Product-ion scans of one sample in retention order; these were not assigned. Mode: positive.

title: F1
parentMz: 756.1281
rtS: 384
mz: [184.073,185.078]
I: [100,3]

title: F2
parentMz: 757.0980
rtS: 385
mz: [184.073,185.074,754.537,124.999,732.559,86.098]
I: [100,10,4,4,3,3]

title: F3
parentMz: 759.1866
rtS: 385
mz: [184.073,185.076,125.000,757.138,86.098,184.963,756.133,496.340]
I: [100,21,9,8,5,4,4,3]

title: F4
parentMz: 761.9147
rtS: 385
mz: [184.074,185.077,186.078,187.081,125.000,759.135]
I: [100,45,35,5,3,3]

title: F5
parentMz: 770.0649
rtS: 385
mz: [758.569,759.572,580.536,184.073,721.477,770.056,581.538,597.485,722.482,598.490,579.533,760.579,575.502]
I: [100,88,51,39,15,15,14,13,13,9,8,7,5]

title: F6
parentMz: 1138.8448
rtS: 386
mz: [759.571,758.568,760.576,184.073,761.576]
I: [100,82,53,11,11]

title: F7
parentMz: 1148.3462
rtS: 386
mz: [780.550,758.568,1148.344,781.553,184.072,759.568,721.473]
I: [100,88,29,8,7,7,5]

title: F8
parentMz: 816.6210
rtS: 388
mz: [758.570,816.624,184.074]
I: [100,15,14]

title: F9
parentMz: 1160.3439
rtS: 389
mz: [780.552,758.570,1160.342,804.552,782.566,781.557,759.574,184.072,721.479,717.587,597.488,745.476,784.585,808.587,760.571,718.594]
I: [100,75,61,47,36,28,12,10,7,5,4,4,4,4,3,3]

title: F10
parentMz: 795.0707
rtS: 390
mz: [184.073,758.569,785.588,780.555,781.550,786.593,784.582,759.571,579.535,782.571,787.593,795.072,783.573,647.501,648.502,771.488,747.491,185.075]
I: [100,88,83,82,75,70,68,60,57,46,39,38,30,14,14,13,13,12]

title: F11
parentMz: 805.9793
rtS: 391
mz: [785.588,184.073,784.585,786.592,747.496,623.500,747.574,758.567,759.574,185.076,622.491,780.553,746.475,760.577,783.571]
I: [100,97,84,31,14,13,8,7,7,5,5,4,3,3,3]

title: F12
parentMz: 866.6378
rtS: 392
mz: [808.586,866.638,184.074]
I: [100,16,10]

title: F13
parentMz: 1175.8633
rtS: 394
mz: [784.585,758.569,808.586,785.589,759.573,809.588,782.571,1175.850,184.073,783.571,807.565,786.592,806.569,760.574,781.556,780.556]
I: [100,56,55,50,30,29,17,15,14,11,8,7,5,4,4,3]

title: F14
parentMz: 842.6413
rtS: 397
mz: [784.584,842.638,184.074]
I: [100,14,11]

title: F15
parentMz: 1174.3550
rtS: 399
mz: [784.585,1174.357,758.570,806.568,780.554,772.584,731.605,785.586,184.073,782.576,759.580,808.584,732.610,753.588,807.569,746.572,786.592,781.554]
I: [100,67,64,54,33,32,20,16,16,15,15,14,13,11,10,10,9,8]

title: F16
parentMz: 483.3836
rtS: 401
mz: [483.388,409.350,117.037,427.360,270.279,199.117,283.179,284.176,143.089,466.392,135.046,107.019,267.267,99.028,345.280,133.085,177.112,89.063]
I: [100,23,20,16,7,5,3,2,2,2,2,1,1,1,1,1,1,1]

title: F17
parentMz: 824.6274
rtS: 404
mz: [766.575,824.615,184.073]
I: [100,39,15]

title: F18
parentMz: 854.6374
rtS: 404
mz: [796.587,854.639,184.074]
I: [100,23,10]

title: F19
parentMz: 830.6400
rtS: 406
mz: [772.585,830.633,184.073,647.500]
I: [100,17,11,3]

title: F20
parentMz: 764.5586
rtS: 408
mz: [579.536,705.484,184.073,185.077,186.079,581.489,559.513,187.080,146.982,734.577,762.142]
I: [100,56,43,19,18,7,4,4,4,3,3]

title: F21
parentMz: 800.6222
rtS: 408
mz: [742.575,800.612,184.073]
I: [100,62,21]

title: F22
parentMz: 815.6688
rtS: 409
mz: [757.623,815.664,184.073,756.503]
I: [100,81,38,11]

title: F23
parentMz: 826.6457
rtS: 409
mz: [768.591,826.641,184.073]
I: [100,17,12]

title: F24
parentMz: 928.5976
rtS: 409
mz: [734.570,928.597,184.074,760.581]
I: [100,28,11,5]

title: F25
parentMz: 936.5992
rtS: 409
mz: [742.574,936.602,184.074]
I: [100,22,10]

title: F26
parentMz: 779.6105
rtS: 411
mz: [720.531,504.346,760.586,478.330,596.538,184.072,577.518,607.566,651.439,761.585,666.281,768.597,762.591,651.938,739.447,505.345,758.566,491.301]
I: [100,98,87,79,69,45,41,40,32,29,14,12,11,10,10,10,10,9]

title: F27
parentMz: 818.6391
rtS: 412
mz: [760.584,184.073]
I: [100,16]

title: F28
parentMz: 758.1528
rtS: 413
mz: [184.074,185.076]
I: [100,4]

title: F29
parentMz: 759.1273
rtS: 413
mz: [184.073,185.077]
I: [100,11]

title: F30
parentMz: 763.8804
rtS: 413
mz: [184.073,185.076,186.078,761.142,187.080]
I: [100,44,33,4,4]

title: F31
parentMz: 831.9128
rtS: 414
mz: [773.588,811.602,184.073,810.595,648.496,185.071,773.504,744.579,626.519]
I: [100,41,41,35,9,6,4,4,3]

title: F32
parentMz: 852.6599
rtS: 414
mz: [794.607,852.659,184.073]
I: [100,14,11]

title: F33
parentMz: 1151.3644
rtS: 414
mz: [782.568,760.583,1151.365,761.589,783.566,184.074,723.498,762.597,599.501]
I: [100,94,32,13,11,8,6,5,3]

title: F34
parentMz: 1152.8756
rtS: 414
mz: [760.586,761.589,784.583,1152.874,783.567,782.572,762.586,785.588,184.074,786.600,723.500,763.599]
I: [100,57,46,40,38,31,20,12,11,10,6,5]

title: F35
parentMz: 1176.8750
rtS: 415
mz: [760.583,1176.859,834.602,761.588,782.565,783.564,758.568,184.074,762.588,798.602,835.595,772.600,795.611,799.605,797.605,763.586,786.603,784.562]
I: [100,52,35,33,14,11,9,9,8,8,8,6,6,6,5,5,5,4]

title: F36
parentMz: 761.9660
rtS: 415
mz: [184.074,185.077,759.144,125.000,86.098]
I: [100,35,8,6,3]

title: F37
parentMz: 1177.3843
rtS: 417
mz: [760.585,1177.376,810.603,782.569,761.588,834.603,783.574,811.609,786.603,784.583,833.585,832.583,184.074,808.585,762.593,812.609,758.568,734.572]
I: [100,57,42,39,37,36,32,21,20,19,19,17,16,13,9,6,6,5]

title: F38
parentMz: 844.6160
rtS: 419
mz: [786.600,184.074]
I: [100,12]

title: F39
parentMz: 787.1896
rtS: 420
mz: [184.073,185.076,125.000,785.074,86.098,784.080]
I: [100,18,7,6,4,3]

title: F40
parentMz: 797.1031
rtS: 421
mz: [184.074,786.599,788.604,787.602,789.605,782.566,761.585,760.586,783.567,185.076,790.616,749.509,625.517,186.076,724.491,773.509,794.030]
I: [100,93,64,61,48,18,17,17,16,13,12,12,10,7,5,5,3]

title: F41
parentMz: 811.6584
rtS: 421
mz: [184.073,185.076,809.000,125.000,525.374,86.098,184.963]
I: [100,40,21,8,4,4,3]

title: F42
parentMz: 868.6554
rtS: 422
mz: [810.600,868.655,184.073]
I: [100,16,10]

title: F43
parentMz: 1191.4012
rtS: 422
mz: [786.601,810.601,787.606,808.580,809.587,184.073,1191.389,811.605]
I: [100,53,14,9,8,6,6,6]

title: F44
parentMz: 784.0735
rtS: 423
mz: [184.073,762.591,760.589,761.586,185.076,782.568,763.591]
I: [100,6,5,5,5,4,4]

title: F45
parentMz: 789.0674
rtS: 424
mz: [184.073,185.076,186.077,124.999,786.601]
I: [100,30,13,4,3]

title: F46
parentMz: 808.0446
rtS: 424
mz: [787.604,786.600,184.073,788.605,749.508,625.514,185.077,603.533]
I: [100,80,57,45,23,19,6,4]

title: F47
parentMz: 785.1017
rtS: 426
mz: [184.073,782.565,783.570,761.586,760.587,185.077,627.527]
I: [100,20,17,16,16,8,3]

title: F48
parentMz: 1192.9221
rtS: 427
mz: [786.600,787.605,788.607,811.607,810.599,812.613,813.617,184.073,789.613,808.584,259.169,809.588,1119.710,1063.651]
I: [100,97,41,40,38,35,12,12,10,7,7,7,5,4]

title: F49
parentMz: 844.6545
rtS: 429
mz: [786.598,844.652,184.073]
I: [100,13,10]

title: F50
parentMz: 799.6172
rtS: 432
mz: [184.074,185.076,786.601,787.603,186.077,795.617,794.605,781.645,788.605,756.497,411.052]
I: [100,26,15,11,10,7,6,5,4,4,4]

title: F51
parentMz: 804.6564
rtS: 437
mz: [746.607,804.658,184.074,253.090]
I: [100,17,13,5]

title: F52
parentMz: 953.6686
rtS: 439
mz: [759.636,953.667,184.073]
I: [100,25,14]

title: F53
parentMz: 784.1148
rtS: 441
mz: [184.073,725.509,781.624,601.520,759.637,762.602,784.105,579.532,782.609,642.554,763.592,598.565,764.601,643.561,722.538,185.077,146.981,760.645]
I: [100,22,17,17,15,10,10,10,8,6,5,5,4,4,4,4,4,3]

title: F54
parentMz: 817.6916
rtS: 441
mz: [759.636,817.681,184.073,759.558]
I: [100,52,31,5]

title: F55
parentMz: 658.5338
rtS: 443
mz: [658.539,337.275,641.518,623.504,339.291,605.546,623.554,361.276,287.237,285.223,341.304,269.232,267.211,593.378,171.117,201.162,265.254,203.178]
I: [100,51,47,39,37,36,30,10,10,7,6,5,5,5,4,3,2,2]

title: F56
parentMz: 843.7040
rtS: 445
mz: [785.654,843.705,184.074]
I: [100,19,19]

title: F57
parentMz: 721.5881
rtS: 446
mz: [580.537,579.535]
I: [100,11]

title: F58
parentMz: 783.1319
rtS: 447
mz: [184.073,762.597,765.638,763.606,780.559,185.078,724.550,599.549,603.604,723.529,760.580,641.547,781.624,641.586,764.643,758.551,600.504,264.265]
I: [100,34,16,10,10,10,10,9,8,8,7,7,6,6,5,5,5,5]

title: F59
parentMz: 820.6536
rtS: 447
mz: [762.602,184.075]
I: [100,15]

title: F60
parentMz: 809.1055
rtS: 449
mz: [184.073,749.566,788.618,789.616,625.571,750.562,784.578,809.096,749.514,625.519,748.559,762.607,624.570,750.503,626.526,626.588,785.610,784.618]
I: [100,73,69,53,53,26,22,19,16,16,16,16,15,12,12,10,9,8]

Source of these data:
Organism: Homo sapiens
Study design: Fasted plasma from bipolar disorder patients and healthy controls was profiled by lipidomics after a 7-day diet journaling period. The aim is to find differences in lipid concentrations between bipolar and control subjects while correcting for diet, age, gender and medication.
Method: positive mode QTOF
Material: fasted plasma
Clinical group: bipolar disorder (type I)
Project: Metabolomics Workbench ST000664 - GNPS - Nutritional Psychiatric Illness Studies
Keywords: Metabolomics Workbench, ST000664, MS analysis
